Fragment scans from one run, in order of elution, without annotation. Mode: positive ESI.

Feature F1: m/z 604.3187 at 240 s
strong (>30%): 604.315
medium (5-30%): 165.048 184.071 261.108 278.131 317.132 334.161 349.169 405.199
weak (<5%): 253.157 279.131 304.141 504.385 505.278 545.988 576.322 577.334 602.317

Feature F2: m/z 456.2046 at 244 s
strong (>30%): 168.047 454.211 456.202
medium (5-30%): 141.065 152.052 153.027 153.061 166.071 178.067 205.127 208.084 218.065 221.087 232.075 286.899 359.173 406.210 453.162

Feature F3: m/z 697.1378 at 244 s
strong (>30%): 633.136 635.131 636.129
medium (5-30%): 171.023 183.020 197.073 198.075 225.066 387.167 399.149 401.144 435.128 437.190 605.146 607.151 608.149 634.143 637.132

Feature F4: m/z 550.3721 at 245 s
strong (>30%): 325.232 550.367
medium (5-30%): 140.067 220.133 238.147 297.132 326.240 349.233 351.216 356.105 360.014 481.309 484.559 485.269 508.977 511.986 525.239 526.990

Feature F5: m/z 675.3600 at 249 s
strong (>30%): 437.193 675.356
medium (5-30%): 148.988 179.068 202.083 244.131 277.096 300.207 305.135 330.137 347.098 370.873 438.206 488.915 497.494 513.294 543.211 545.068

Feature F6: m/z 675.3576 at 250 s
strong (>30%): 513.299 675.354
medium (5-30%): 134.026 170.123 199.148 233.004 244.128 256.302 261.142 392.222 409.157 419.365 437.191 466.368 514.100 514.294 623.072 673.337

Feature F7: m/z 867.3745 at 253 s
strong (>30%): 453.166
medium (5-30%): 148.108 175.112 185.141 244.032 257.022 376.231 437.191 454.172 454.224 455.166 459.430 472.149 601.736 766.394 776.693 809.968 865.377

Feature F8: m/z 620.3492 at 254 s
strong (>30%): 620.349
medium (5-30%): 265.105 336.176 436.227 439.239 618.292
weak (<5%): 135.082 163.095 167.118 209.076 238.086 244.129 280.147 365.198 437.223 510.307 583.184 617.268

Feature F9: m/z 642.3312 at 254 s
strong (>30%): 642.328
medium (5-30%): 174.033 210.963 247.126 288.178 419.171 430.413 437.207 438.189 457.100 567.216 570.274 571.275 573.228 574.223 587.304 639.351 640.355

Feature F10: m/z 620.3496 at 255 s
strong (>30%): 620.346
medium (5-30%): 209.078 265.101 365.202 617.289
weak (<5%): 135.082 152.131 163.089 168.102 170.119 236.141 267.171 421.229 436.224 439.234 592.353 593.350 618.298

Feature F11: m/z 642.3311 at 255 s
strong (>30%): 642.329
medium (5-30%): 570.269 571.271 574.236
weak (<5%): 175.114 179.119 345.115 360.233 375.175 417.187 438.219 447.242 449.255 490.243 567.266 573.222 640.337 640.375

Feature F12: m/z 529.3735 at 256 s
strong (>30%): 211.206 285.241 303.256 529.369
medium (5-30%): 97.100 123.120 212.209 227.036 286.247 294.906 304.253 315.162 315.876 333.123 371.260 378.776 460.352 510.235

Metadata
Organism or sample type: Cyanobacteria
Mass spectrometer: maXis
Preparation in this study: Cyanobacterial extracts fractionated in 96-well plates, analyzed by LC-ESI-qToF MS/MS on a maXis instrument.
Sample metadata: method: LC-ESI-qToF MS/MS, maXis
Title: Cyanobacteria
MassIVE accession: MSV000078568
